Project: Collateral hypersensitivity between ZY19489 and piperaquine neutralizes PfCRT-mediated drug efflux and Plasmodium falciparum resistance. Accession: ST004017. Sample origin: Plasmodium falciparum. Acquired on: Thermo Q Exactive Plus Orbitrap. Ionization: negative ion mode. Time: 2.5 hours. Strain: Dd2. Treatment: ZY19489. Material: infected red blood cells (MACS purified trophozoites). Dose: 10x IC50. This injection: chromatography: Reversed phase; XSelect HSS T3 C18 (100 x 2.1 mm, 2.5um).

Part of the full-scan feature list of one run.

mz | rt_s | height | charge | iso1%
295.239 | 1207 | 1.9e5 | - | -
403.261 | 1207 | 1.5e5 | - | -
413.339 | 1207 | 1.0e5 | - | -
405.271 | 1207 | 8.8e4 | - | -
647.345 | 1207 | 8.4e4 | - | -
410.275 | 1207 | 8.4e4 | - | -
440.322 | 1207 | 7.6e4 | - | -
430.301 | 1207 | 7.2e4 | - | -
385.227 | 1207 | 7.1e4 | - | -
309.227 | 1207 | 6.8e4 | - | -
283.239 | 1208 | 3.8e5 | 1 | 19
356.281 | 1208 | 1.6e5 | - | -
422.340 | 1208 | 1.4e5 | - | -
525.428 | 1208 | 1.2e5 | - | -
306.045 | 1208 | 8.9e4 | - | -
331.240 | 1208 | 8.8e4 | - | -
298.239 | 1208 | 7.9e4 | - | -
297.219 | 1208 | 6.2e5 | 1 | 19
429.326 | 1208 | 1.7e5 | - | -
327.218 | 1208 | 1.2e5 | - | -
464.322 | 1208 | 1.2e5 | - | -
361.209 | 1208 | 8.0e4 | - | -
472.413 | 1208 | 6.9e4 | - | -
359.212 | 1209 | 2.7e5 | - | -
386.292 | 1209 | 1.6e5 | - | -
377.295 | 1209 | 7.2e4 | - | -
335.271 | 1209 | 4.3e5 | 1 | 24
919.232 | 1209 | 3.5e5 | 1 | 55
402.342 | 1209 | 3.2e5 | - | -
391.261 | 1209 | 2.2e5 | 1 | 25
429.334 | 1209 | 1.8e5 | - | -
393.349 | 1209 | 1.1e5 | - | -
345.219 | 1209 | 7.2e4 | - | -
478.318 | 1209 | 7.0e4 | - | -
434.292 | 1209 | 6.9e4 | - | -
341.318 | 1210 | 6.7e5 | 1 | 22
398.211 | 1210 | 4.0e5 | 1 | 24
422.256 | 1210 | 2.9e5 | 1 | 25
484.376 | 1210 | 2.1e5 | 1 | 32
319.216 | 1210 | 1.7e5 | - | -
459.203 | 1210 | 1.6e5 | - | -
449.174 | 1210 | 1.2e5 | - | -
390.262 | 1210 | 9.7e4 | - | -
405.290 | 1210 | 7.6e4 | - | -
302.234 | 1210 | 5.7e5 | 1 | 17
408.276 | 1210 | 4.4e5 | 1 | 26
250.145 | 1210 | 3.2e5 | - | -
470.397 | 1210 | 2.7e5 | 1 | 28
527.443 | 1210 | 1.0e5 | - | -
387.323 | 1210 | 9.7e4 | - | -
677.419 | 1210 | 9.0e4 | - | -
410.303 | 1210 | 8.5e4 | - | -
542.454 | 1210 | 7.0e4 | - | -
254.140 | 1210 | 6.9e4 | - | -
357.240 | 1211 | 5.7e5 | 1 | 19
486.898 | 1211 | 4.1e5 | - | -
527.434 | 1211 | 3.5e5 | 1 | 40
441.298 | 1211 | 2.9e5 | 1 | 31
417.276 | 1211 | 1.4e5 | - | -
397.230 | 1211 | 1.3e5 | - | -
293.143 | 1211 | 1.1e5 | - | -
396.234 | 1211 | 1.0e5 | - | -
326.209 | 1211 | 1.0e5 | - | -
371.234 | 1211 | 9.6e4 | - | -
441.407 | 1211 | 9.2e4 | - | -
494.397 | 1211 | 8.1e4 | - | -
462.854 | 1211 | 7.9e4 | - | -
338.198 | 1211 | 7.1e4 | - | -
426.877 | 1212 | 5.6e5 | - | -
432.868 | 1212 | 3.6e5 | - | -
492.889 | 1212 | 2.9e5 | - | -
322.203 | 1212 | 2.8e5 | - | -
334.180 | 1212 | 2.3e5 | - | -
418.293 | 1212 | 2.0e5 | - | -
466.848 | 1212 | 1.9e5 | - | -
318.905 | 1212 | 1.9e5 | - | -
464.851 | 1212 | 1.8e5 | - | -
316.908 | 1212 | 1.5e5 | - | -
548.444 | 1212 | 1.3e5 | - | -
333.196 | 1212 | 1.1e5 | - | -
490.366 | 1212 | 1.1e5 | - | -
386.275 | 1212 | 1.0e5 | - | -
320.902 | 1212 | 9.2e4 | - | -
491.870 | 1212 | 8.9e4 | - | -
489.214 | 1212 | 8.8e4 | - | -
255.197 | 1212 | 8.8e4 | - | -
473.303 | 1212 | 8.4e4 | - | -
434.865 | 1212 | 7.4e4 | - | -
346.240 | 1212 | 7.3e4 | - | -
267.216 | 1212 | 7.3e4 | - | -
425.339 | 1212 | 2.9e5 | 1 | 23
468.845 | 1212 | 9.8e4 | - | -
336.177 | 1212 | 7.3e4 | - | -
441.370 | 1213 | 2.4e5 | - | -
635.549 | 1213 | 2.3e5 | 1 | 37
390.248 | 1213 | 1.9e5 | - | -
440.258 | 1213 | 1.7e5 | - | -
264.034 | 1213 | 9.5e4 | - | -
276.054 | 1213 | 8.7e4 | - | -
311.198 | 1213 | 8.6e4 | - | -
